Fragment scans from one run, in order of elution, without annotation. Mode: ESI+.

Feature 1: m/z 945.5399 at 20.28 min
peak 354.185 / 40, peak 355.182 / 31, peak 356.188 / 15, peak 467.274 / 55, peak 468.285 / 38, peak 469.278 / 22, peak 501.254 / 100, peak 502.259 / 94, peak 503.259 / 48, peak 504.259 / 10, peak 504.366 / 8, peak 663.334 / 5, peak 664.354 / 10, peak 931.811 / 5

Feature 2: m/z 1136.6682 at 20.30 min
peak 299.257 / 37, peak 300.256 / 10, peak 314.189 / 11, peak 317.268 / 42, peak 433.271 / 12, peak 479.277 / 100, peak 480.290 / 26, peak 496.303 / 14, peak 501.249 / 16, peak 641.377 / 14, peak 658.400 / 49, peak 659.400 / 19, peak 663.357 / 63, peak 664.360 / 12

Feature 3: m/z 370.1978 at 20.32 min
peak 105.059 / 16, peak 134.060 / 18, peak 141.126 / 15, peak 144.104 / 16, peak 147.059 / 17, peak 238.279 / 17, peak 284.215 / 14, peak 295.241 / 14, peak 312.283 / 17, peak 313.138 / 14, peak 319.290 / 52, peak 336.316 / 33, peak 337.263 / 16, peak 370.200 / 100

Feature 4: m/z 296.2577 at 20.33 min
peak 93.061 / 73, peak 95.082 / 100, peak 105.086 / 31, peak 107.068 / 76, peak 113.054 / 49, peak 116.866 / 27, peak 256.192 / 75, peak 277.100 / 67, peak 294.127 / 76

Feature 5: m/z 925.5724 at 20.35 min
peak 354.182 / 6, peak 355.185 / 5, peak 368.198 / 5, peak 369.204 / 5, peak 467.271 / 24, peak 468.277 / 38, peak 469.275 / 11, peak 481.285 / 19, peak 482.290 / 25, peak 483.248 / 100, peak 484.248 / 28, peak 485.239 / 11, peak 534.309 / 5, peak 535.376 / 4

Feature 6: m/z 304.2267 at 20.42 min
peak 91.049 / 100, peak 92.051 / 15, peak 96.077 / 23, peak 105.069 / 21, peak 115.060 / 7, peak 117.075 / 14, peak 124.119 / 6, peak 244.198 / 13, peak 245.192 / 7, peak 253.164 / 6, peak 262.207 / 9, peak 263.223 / 6, peak 286.212 / 22, peak 304.225 / 24

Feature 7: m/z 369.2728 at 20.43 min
peak 97.063 / 19, peak 105.065 / 24, peak 106.089 / 17, peak 119.087 / 29, peak 120.088 / 26, peak 121.097 / 31, peak 123.085 / 18, peak 308.296 / 16, peak 310.304 / 22, peak 312.283 / 17, peak 333.167 / 20, peak 337.224 / 18, peak 353.250 / 21, peak 369.272 / 100

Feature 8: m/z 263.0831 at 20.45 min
peak 113.037 / 9, peak 114.038 / 4, peak 114.110 / 2, peak 121.110 / 2, peak 140.048 / 100, peak 141.053 / 7, peak 144.092 / 3, peak 167.058 / 25, peak 168.059 / 4, peak 185.077 / 6, peak 213.060 / 2, peak 263.082 / 42

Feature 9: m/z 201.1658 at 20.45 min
peak 91.052 / 32, peak 105.066 / 76, peak 107.089 / 46, peak 108.063 / 46, peak 115.056 / 100, peak 116.057 / 31, peak 118.067 / 19, peak 128.059 / 33, peak 129.064 / 38, peak 141.071 / 33, peak 146.098 / 18, peak 163.143 / 38, peak 175.055 / 38

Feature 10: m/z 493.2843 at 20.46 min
peak 105.067 / 11, peak 120.079 / 37, peak 130.039 / 34, peak 259.164 / 27, peak 265.246 / 16, peak 339.285 / 100, peak 340.285 / 21, peak 351.156 / 12, peak 373.257 / 16, peak 414.287 / 12, peak 434.235 / 13, peak 441.322 / 17, peak 475.279 / 12, peak 491.354 / 17

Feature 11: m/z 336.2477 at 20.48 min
peak 91.048 / 15, peak 95.079 / 16, peak 103.058 / 6, peak 109.096 / 6, peak 115.053 / 7, peak 117.075 / 13, peak 137.130 / 14, peak 217.088 / 7, peak 285.224 / 7, peak 287.155 / 8, peak 292.105 / 8, peak 293.142 / 9, peak 320.236 / 16, peak 336.251 / 100

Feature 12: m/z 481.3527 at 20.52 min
peak 95.077 / 38, peak 105.065 / 23, peak 110.068 / 23, peak 282.146 / 22, peak 299.111 / 27, peak 309.136 / 26, peak 310.239 / 29, peak 333.244 / 25, peak 431.132 / 25, peak 443.337 / 40, peak 445.319 / 25, peak 446.336 / 28, peak 464.264 / 23, peak 479.345 / 100

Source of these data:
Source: Bacteria (unidentified marine isolate)
Instrument: micrOTOF-Q II
Insecticidal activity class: C
Extract: ethyl acetate
Medium: A1 liquid medium
Method: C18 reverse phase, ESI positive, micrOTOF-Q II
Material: bacterial culture extract
Study: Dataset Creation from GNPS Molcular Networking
